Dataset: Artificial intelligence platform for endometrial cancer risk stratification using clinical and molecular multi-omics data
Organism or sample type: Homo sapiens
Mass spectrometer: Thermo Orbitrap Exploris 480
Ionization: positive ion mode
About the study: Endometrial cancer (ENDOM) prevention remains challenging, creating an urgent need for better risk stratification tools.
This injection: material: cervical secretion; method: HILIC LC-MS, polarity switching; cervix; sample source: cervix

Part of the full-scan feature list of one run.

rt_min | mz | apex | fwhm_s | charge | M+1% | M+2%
0.20 | 74.096 | 1.6e7 | 9 | - | - | -
0.37 | 74.096 | 1.6e7 | 7 | - | - | -
0.39 | 102.128 | 7.0e6 | 7 | - | - | -
0.40 | 475.297 | 2.0e7 | 3 | 1 | 31 | 5
0.40 | 520.355 | 1.1e7 | 3 | 1 | 32 | 6
0.40 | 419.234 | 7.5e6 | 3 | 1 | 27 | 5
0.40 | 363.172 | 7.0e6 | 3 | 1 | 22 | -
0.40 | 406.233 | 4.2e6 | 3 | 1 | 24 | -
0.41 | 319.284 | 6.6e6 | 3 | 1 | 20 | -
0.41 | 364.342 | 5.9e6 | 3 | 1 | 21 | -
0.41 | 347.315 | 5.0e6 | 3 | 1 | 19 | -
0.42 | 487.296 | 4.3e7 | 3 | 1 | 32 | 6
0.42 | 532.354 | 2.6e7 | 4 | 1 | 34 | 6
0.42 | 431.234 | 1.4e7 | 3 | 1 | 30 | 4
0.42 | 504.323 | 1.3e7 | 3 | 1 | 30 | 6
0.42 | 375.172 | 1.2e7 | 3 | 1 | 25 | 4
0.42 | 391.341 | 7.9e6 | 3 | 1 | 23 | -
0.42 | 560.386 | 5.3e6 | 3 | 1 | 40 | -
0.42 | 436.399 | 5.0e6 | 4 | 1 | 29 | -
0.43 | 408.368 | 8.5e6 | 4 | 1 | 26 | -
0.43 | 363.310 | 7.6e6 | 3 | 1 | 21 | -
0.43 | 380.337 | 3.6e6 | 3 | 1 | 24 | -
0.44 | 452.394 | 9.9e6 | 3 | 1 | 28 | -
0.44 | 480.425 | 6.0e6 | 3 | 1 | 30 | -
0.44 | 424.363 | 3.9e6 | 3 | 1 | 26 | -
0.46 | 496.420 | 7.6e6 | 2 | - | - | -
0.46 | 524.451 | 6.1e6 | 3 | - | - | -
0.46 | 429.318 | 3.6e6 | 3 | - | - | -
0.48 | 708.511 | 9.6e7 | 3 | 1 | 51 | 13
0.48 | 736.542 | 3.8e7 | 3 | 1 | 51 | 15
0.48 | 439.203 | 1.3e7 | 3 | 1 | 21 | -
0.48 | 680.480 | 1.1e7 | 3 | 1 | 53 | -
0.48 | 383.140 | 5.3e6 | 3 | - | - | -
0.48 | 647.458 | 4.9e6 | 3 | - | - | -
0.48 | 376.288 | 3.9e6 | 3 | - | - | -
0.48 | 78.724 | 3.7e6 | 3 | - | - | -
0.49 | 663.453 | 8.5e8 | 3 | 1 | 46 | 11
0.49 | 607.391 | 1.4e8 | 3 | 1 | 43 | 10
0.49 | 551.328 | 5.5e7 | 3 | 1 | 39 | 7
0.49 | 495.265 | 3.6e7 | 4 | 1 | 35 | 8
0.49 | 429.372 | 2.7e7 | 3 | 1 | 31 | -
0.49 | 427.378 | 2.0e7 | 3 | 1 | 31 | -
0.49 | 379.354 | 1.8e7 | 3 | 1 | 23 | -
0.49 | 637.305 | 1.6e7 | 3 | 1 | 27 | -
0.49 | 463.448 | 1.1e7 | 3 | 1 | 33 | -
0.49 | 536.428 | 8.4e6 | 3 | 1 | 31 | -
0.49 | 685.435 | 7.7e6 | 4 | 1 | 45 | -
0.49 | 653.441 | 6.1e6 | 3 | 1 | 51 | -
0.49 | 442.354 | 5.8e6 | 3 | - | - | -
0.49 | 327.078 | 5.7e6 | 3 | - | - | -
0.49 | 701.408 | 5.7e6 | 3 | 1 | 59 | -
0.49 | 586.438 | 4.4e6 | 3 | 1 | 50 | -
0.49 | 449.361 | 4.2e6 | 3 | - | - | -
0.49 | 698.498 | 4.0e6 | 3 | - | - | -
0.49 | 355.070 | 3.7e6 | 3 | 1 | 31 | -
0.50 | 336.312 | 2.3e8 | 3 | 1 | 20 | -
0.50 | 407.385 | 7.2e7 | 3 | 1 | 24 | 4
0.50 | 202.078 | 3.1e7 | 3 | 1 | 15 | -
0.50 | 538.444 | 2.8e7 | 3 | 1 | 36 | 16
0.50 | 499.333 | 1.5e7 | 3 | 1 | 32 | -
0.50 | 365.339 | 1.4e7 | 3 | - | - | -
0.50 | 149.023 | 1.0e7 | 3 | - | - | -
0.50 | 473.317 | 1.0e7 | 3 | - | - | -
0.50 | 531.274 | 1.0e7 | 3 | 1 | 33 | -
0.50 | 393.370 | 9.5e6 | 3 | 1 | 25 | -
0.50 | 354.373 | 5.7e6 | 3 | - | - | -
0.50 | 402.373 | 5.2e6 | 3 | - | - | -
0.50 | 374.342 | 4.7e6 | 3 | - | - | -
0.50 | 366.323 | 4.2e6 | 5 | - | - | -
0.50 | 473.282 | 4.2e6 | 3 | - | - | -
0.51 | 326.342 | 1.0e8 | 3 | 1 | 23 | 3
0.51 | 298.310 | 8.1e7 | 3 | 1 | 21 | -
0.51 | 312.326 | 5.9e7 | 3 | 1 | 23 | -
0.51 | 351.323 | 4.3e7 | 3 | - | - | -
0.51 | 340.357 | 3.5e7 | 3 | - | - | -
0.51 | 119.085 | 1.3e7 | 3 | - | - | -
0.51 | 260.238 | 1.3e7 | 3 | 1 | 21 | -
0.51 | 678.254 | 1.2e7 | 3 | 1 | 37 | -
0.51 | 270.279 | 1.1e7 | 3 | - | - | -
0.51 | 397.201 | 9.1e6 | 3 | - | - | -
0.51 | 144.982 | 6.3e6 | 4 | - | - | -
0.51 | 288.269 | 6.1e6 | 3 | - | - | -
0.51 | 323.292 | 5.9e6 | 3 | - | - | -
0.51 | 423.381 | 4.8e6 | 3 | 1 | 42 | -
0.52 | 398.241 | 8.9e7 | 2 | 1 | 24 | -
0.52 | 338.342 | 6.2e7 | 3 | 1 | 20 | -
0.52 | 414.215 | 5.7e7 | 2 | - | - | -
0.52 | 284.295 | 5.4e7 | 3 | 1 | 21 | -
0.52 | 433.177 | 4.0e7 | 3 | 1 | 27 | 28
0.52 | 562.519 | 1.8e7 | 3 | 1 | 29 | -
0.52 | 232.133 | 1.7e7 | 3 | - | - | -
0.52 | 310.310 | 9.1e6 | 4 | 1 | 24 | -
0.52 | 482.381 | 6.9e6 | 3 | - | - | -
0.52 | 279.123 | 4.8e6 | 7 | - | - | -
0.52 | 296.295 | 4.8e6 | 4 | - | - | -
0.52 | 413.195 | 4.5e6 | 3 | - | - | -
0.52 | 146.980 | 4.0e6 | 3 | - | - | -
0.52 | 309.276 | 3.6e6 | 4 | - | - | -
0.53 | 376.259 | 2.2e9 | 3 | 1 | 24 | 3
0.53 | 282.279 | 3.5e8 | 4 | 1 | 21 | 2
